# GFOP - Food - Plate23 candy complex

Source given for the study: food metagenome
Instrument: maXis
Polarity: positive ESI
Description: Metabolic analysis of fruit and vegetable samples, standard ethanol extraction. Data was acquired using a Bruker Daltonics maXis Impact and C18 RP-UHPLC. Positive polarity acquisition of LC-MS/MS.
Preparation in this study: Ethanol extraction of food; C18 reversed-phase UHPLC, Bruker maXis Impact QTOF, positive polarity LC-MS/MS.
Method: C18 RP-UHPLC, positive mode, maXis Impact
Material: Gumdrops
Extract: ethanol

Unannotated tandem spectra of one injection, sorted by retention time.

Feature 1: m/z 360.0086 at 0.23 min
85.0281, 25 / 97.0274, 19 / 104.9922, 9 / 109.0294, 8 / 115.0398, 7 / 127.0377, 75 / 128.0407, 8 / 145.0477, 100 / 162.0763, 13 / 163.0590, 28 / 180.0858, 12 / 191.0386, 15 / 200.0453, 9 / 219.0188, 7

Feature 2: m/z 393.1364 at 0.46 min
127.0377, 6 / 128.0212, 8 / 149.0211, 6 / 171.0215, 6 / 185.0198, 11 / 185.0385, 13 / 190.0277, 9 / 194.0247, 8 / 199.0355, 12 / 208.0424, 7 / 213.0516, 7 / 231.0822, 89 / 391.0834, 7 / 393.1371, 100

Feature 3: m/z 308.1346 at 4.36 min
92.0482, 8 / 108.0431, 40 / 127.0481, 3 / 141.0515, 5 / 154.0596, 12 / 155.0679, 8 / 156.0100, 39 / 156.0758, 100 / 157.0482, 4 / 157.0775, 2 / 173.0570, 7 / 218.0220, 9 / 230.0792, 5 / 245.1025, 12

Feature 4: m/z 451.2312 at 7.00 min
95.0853, 4 / 98.9824, 3 / 109.0990, 3 / 123.1156, 2 / 155.0125, 2 / 216.0641, 2 / 282.2781, 12 / 313.2731, 70 / 314.2747, 13 / 451.2304, 100

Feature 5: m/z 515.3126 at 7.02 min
86.0948, 4 / 104.1058, 32 / 146.9810, 16 / 184.0722, 4 / 313.2732, 24 / 314.2738, 3 / 415.2201, 2 / 449.1983, 2 / 459.2483, 100 / 460.2526, 15 / 478.3271, 7 / 485.7759, 4 / 486.2785, 2 / 515.3123, 5

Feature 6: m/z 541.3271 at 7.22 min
104.1067, 26 / 146.9807, 15 / 176.9959, 4 / 184.0759, 5 / 203.0521, 3 / 339.2910, 16 / 340.2950, 3 / 483.2451, 3 / 485.1747, 3 / 485.2630, 100 / 486.2650, 21 / 504.3498, 3 / 539.3198, 35 / 541.3239, 5

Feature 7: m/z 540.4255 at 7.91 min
81.0693, 4 / 102.0882, 5 / 123.1156, 21 / 283.2620, 26 / 284.2660, 8 / 300.2921, 4 / 340.3214, 100 / 341.3223, 21 / 342.3305, 4 / 365.1024, 4 / 366.3370, 4 / 540.4255, 23

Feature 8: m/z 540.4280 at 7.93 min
102.0905, 7 / 123.1165, 20 / 128.1087, 4 / 283.2628, 25 / 284.2651, 4 / 340.3207, 100 / 341.3244, 26 / 342.3272, 4 / 365.1074, 4 / 366.3373, 10 / 540.4289, 20

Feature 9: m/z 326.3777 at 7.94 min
186.2210, 29 / 326.3781, 100

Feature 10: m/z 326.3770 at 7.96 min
186.2202, 33 / 187.2215, 5 / 326.3782, 100

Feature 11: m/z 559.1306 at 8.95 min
223.0636, 15 / 224.0605, 7 / 225.0467, 6 / 226.0487, 5 / 287.0054, 9 / 299.0623, 9 / 301.0590, 9 / 301.2125, 4 / 302.0576, 5 / 355.0654, 6 / 356.0690, 8 / 357.0636, 16 / 358.0721, 6 / 559.1312, 100

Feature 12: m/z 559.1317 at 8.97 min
223.0635, 6 / 225.0446, 6 / 225.0575, 8 / 227.0343, 5 / 287.0091, 6 / 299.0627, 6 / 300.0728, 6 / 301.0587, 8 / 302.0580, 5 / 355.0697, 11 / 356.0724, 7 / 357.0675, 14 / 358.0652, 5 / 559.1310, 100

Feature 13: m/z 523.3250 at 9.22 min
365.1054, 6 / 365.2659, 22 / 366.2659, 5 / 381.3038, 15 / 382.3021, 8 / 403.2834, 5 / 463.3036, 75 / 464.3077, 30 / 523.3248, 100

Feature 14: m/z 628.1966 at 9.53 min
223.0629, 51 / 224.0620, 11 / 225.0423, 20 / 281.0522, 10 / 285.0083, 40 / 297.0822, 10 / 299.0605, 50 / 300.0612, 13 / 355.0691, 100 / 356.0703, 35 / 357.0656, 15 / 359.0263, 27 / 360.0310, 9 / 371.1022, 22

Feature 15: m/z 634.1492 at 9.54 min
223.0644, 6 / 225.0618, 9 / 285.0118, 7 / 299.0542, 6 / 300.0650, 7 / 301.0598, 8 / 302.0594, 5 / 356.0696, 12 / 357.0658, 16 / 358.0662, 13 / 359.0609, 6 / 361.0297, 7 / 374.1035, 6 / 634.1487, 100

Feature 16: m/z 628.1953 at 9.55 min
223.0627, 59 / 224.0637, 10 / 225.0427, 27 / 281.0500, 14 / 285.0096, 40 / 286.0087, 10 / 299.0619, 52 / 300.0619, 14 / 355.0699, 100 / 356.0695, 38 / 357.0678, 16 / 359.0293, 31 / 371.1001, 21 / 429.0874, 10

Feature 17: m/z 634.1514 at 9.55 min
73.0482, 8 / 226.0510, 6 / 299.0573, 10 / 301.0596, 6 / 355.0660, 13 / 357.0713, 16 / 358.0704, 12 / 359.0351, 6 / 365.1068, 8 / 634.1473, 100

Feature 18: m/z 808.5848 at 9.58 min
86.0964, 10 / 146.9808, 86 / 184.0724, 35 / 467.2614, 7 / 603.5406, 37 / 604.5361, 13 / 625.5171, 60 / 626.5181, 24 / 627.5353, 8 / 749.5095, 64 / 750.5121, 29 / 751.5208, 7 / 806.5624, 9 / 808.5839, 100

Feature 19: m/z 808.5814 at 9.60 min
86.0942, 7 / 146.9797, 91 / 184.0731, 27 / 265.2423, 7 / 601.5199, 6 / 603.5386, 29 / 604.5446, 13 / 625.5156, 59 / 626.5211, 24 / 749.5099, 54 / 750.5181, 20 / 751.5215, 7 / 806.5737, 7 / 808.5838, 100

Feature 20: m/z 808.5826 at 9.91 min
86.0954, 10 / 146.9812, 86 / 164.9931, 7 / 184.0710, 26 / 467.2574, 11 / 504.3459, 5 / 603.5336, 35 / 604.5380, 14 / 625.5172, 67 / 626.5222, 21 / 749.5096, 49 / 750.5129, 34 / 751.5202, 6 / 808.5850, 100

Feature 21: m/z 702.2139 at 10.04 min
223.0628, 47 / 225.0428, 17 / 281.0514, 16 / 285.0084, 32 / 299.0606, 49 / 300.0594, 21 / 355.0706, 100 / 356.0701, 31 / 359.0282, 52 / 360.0274, 15 / 371.0990, 28 / 429.0894, 16 / 603.5337, 28 / 604.5371, 14

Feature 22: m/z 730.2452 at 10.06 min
124.9978, 3 / 184.0723, 100 / 185.0766, 5 / 601.5139, 7 / 602.5236, 3 / 727.4664, 16 / 727.9715, 15 / 728.4776, 6

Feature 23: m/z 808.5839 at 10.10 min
86.0947, 7 / 146.9812, 100 / 164.9904, 7 / 184.0734, 12 / 467.2497, 8 / 603.5341, 26 / 604.5403, 18 / 625.5176, 51 / 626.5236, 23 / 627.5209, 10 / 749.5095, 49 / 750.5178, 18 / 751.5117, 5 / 808.5855, 73

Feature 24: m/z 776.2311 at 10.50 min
184.0727, 52 / 223.0635, 44 / 281.0503, 16 / 285.0103, 27 / 297.0803, 13 / 299.0606, 46 / 300.0598, 14 / 355.0694, 100 / 356.0700, 37 / 357.0670, 20 / 359.0274, 30 / 371.1022, 37 / 372.1011, 17 / 429.0866, 22

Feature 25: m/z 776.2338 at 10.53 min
184.0721, 100 / 223.0623, 20 / 225.0438, 11 / 281.0489, 12 / 285.0089, 19 / 299.0631, 34 / 300.0589, 13 / 355.0690, 71 / 356.0687, 25 / 357.0686, 15 / 359.0292, 27 / 361.0259, 11 / 371.1005, 24 / 774.5886, 10

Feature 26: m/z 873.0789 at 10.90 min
365.1039, 10 / 573.4844, 7 / 575.4980, 5 / 601.5184, 9 / 602.5150, 6 / 703.5862, 22 / 704.5917, 8 / 705.5857, 5 / 869.7217, 16 / 870.7157, 10 / 873.0756, 100

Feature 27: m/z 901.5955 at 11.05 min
117.0901, 3 / 200.1238, 3 / 533.3285, 6 / 649.4067, 3 / 765.4962, 4 / 897.7416, 9 / 898.7567, 8 / 899.1217, 4 / 901.5984, 100

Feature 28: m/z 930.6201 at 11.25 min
533.3375, 3 / 591.3771, 3 / 649.4060, 3 / 823.5423, 3 / 930.6171, 100

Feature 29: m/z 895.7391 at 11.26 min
261.2232, 2 / 319.2256, 7 / 577.5181, 3 / 599.5062, 2 / 613.4900, 3 / 614.4902, 2 / 639.4922, 2 / 729.5905, 2 / 895.7366, 100

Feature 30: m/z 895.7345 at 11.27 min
301.2175, 2 / 319.2262, 6 / 577.5278, 2 / 600.5089, 2 / 613.4769, 6 / 614.4874, 2 / 639.4954, 3 / 640.5009, 3 / 893.7118, 3 / 895.7385, 100

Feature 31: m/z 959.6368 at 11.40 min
417.2386, 4 / 533.3235, 5 / 823.5295, 4 / 895.7460, 4 / 896.7452, 6 / 957.1662, 6 / 957.6592, 7 / 959.6387, 100

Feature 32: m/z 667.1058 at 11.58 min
539.3458, 5 / 651.4304, 7 / 667.1060, 100

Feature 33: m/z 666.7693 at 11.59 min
510.3234, 8 / 591.3701, 6 / 636.1032, 6 / 651.4313, 9 / 651.7663, 6 / 666.7700, 100

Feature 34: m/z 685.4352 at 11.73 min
683.4322, 8 / 685.4370, 100

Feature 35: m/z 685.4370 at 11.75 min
665.4518, 1 / 671.1210, 2 / 683.4314, 2 / 685.4373, 100

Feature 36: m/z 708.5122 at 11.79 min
439.2018, 17 / 495.2681, 78 / 496.2693, 23 / 551.3284, 84 / 552.3333, 35 / 553.3332, 12 / 607.3942, 95 / 608.3975, 53 / 609.3968, 10 / 663.4541, 100 / 664.4581, 39 / 665.4647, 13 / 686.4399, 6 / 705.4664, 5

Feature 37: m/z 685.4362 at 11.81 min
685.2871, 1 / 685.4368, 100

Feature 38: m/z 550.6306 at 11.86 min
550.6290, 100

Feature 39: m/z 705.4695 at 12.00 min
607.3876, 9 / 690.1325, 7 / 690.4499, 8 / 705.4657, 100

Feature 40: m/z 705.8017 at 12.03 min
99.0848, 4 / 452.2761, 4 / 475.2882, 6 / 481.3058, 4 / 551.3287, 4 / 649.4100, 4 / 690.1384, 10 / 690.4698, 4 / 690.7955, 4 / 705.7977, 100

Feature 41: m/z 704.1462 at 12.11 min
475.2888, 83 / 690.1204, 100

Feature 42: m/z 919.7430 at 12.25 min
319.2256, 9 / 320.2264, 3 / 599.5001, 2 / 601.5125, 2 / 603.5430, 3 / 623.4974, 2 / 637.4811, 5 / 638.4771, 2 / 639.4964, 9 / 640.4890, 4 / 919.7379, 100

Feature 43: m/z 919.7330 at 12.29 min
319.2240, 11 / 320.2242, 2 / 599.5022, 2 / 637.4839, 4 / 639.4940, 7 / 640.5029, 4 / 919.7369, 100

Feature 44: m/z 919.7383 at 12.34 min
319.2242, 11 / 320.2267, 4 / 637.4938, 5 / 638.4805, 2 / 639.5020, 4 / 640.5085, 4 / 919.7390, 100

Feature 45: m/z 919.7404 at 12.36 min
319.2258, 12 / 320.2297, 3 / 603.5280, 2 / 617.5123, 1 / 623.5003, 2 / 637.4830, 5 / 638.4802, 2 / 639.4921, 7 / 640.4924, 2 / 919.7382, 100

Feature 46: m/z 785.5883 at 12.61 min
184.0720, 34 / 185.0734, 5 / 489.4032, 5 / 495.4475, 4 / 496.4380, 4 / 517.4223, 8 / 717.6013, 100 / 718.6080, 38 / 719.6056, 16 / 782.8337, 4

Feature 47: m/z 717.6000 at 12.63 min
109.1002, 3 / 183.1757, 3 / 411.3405, 2 / 439.3823, 5 / 461.3515, 3 / 467.4077, 5 / 468.4160, 4 / 489.3831, 4 / 495.4383, 9 / 496.4415, 3 / 517.4242, 3 / 523.4739, 4 / 717.6006, 100

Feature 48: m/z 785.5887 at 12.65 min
184.0713, 11 / 439.3757, 6 / 467.4081, 6 / 495.4371, 5 / 717.4938, 6 / 717.6018, 100 / 718.6024, 51 / 719.6050, 16

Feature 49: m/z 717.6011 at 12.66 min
439.3774, 5 / 440.3842, 5 / 461.3477, 5 / 467.4089, 8 / 489.3976, 5 / 495.4400, 5 / 496.4441, 6 / 517.4194, 9 / 717.6019, 100

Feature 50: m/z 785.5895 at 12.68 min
184.0726, 20 / 439.3800, 4 / 461.3693, 4 / 467.4130, 4 / 495.4465, 6 / 717.6022, 100 / 718.5266, 4 / 718.6058, 50 / 719.6107, 10
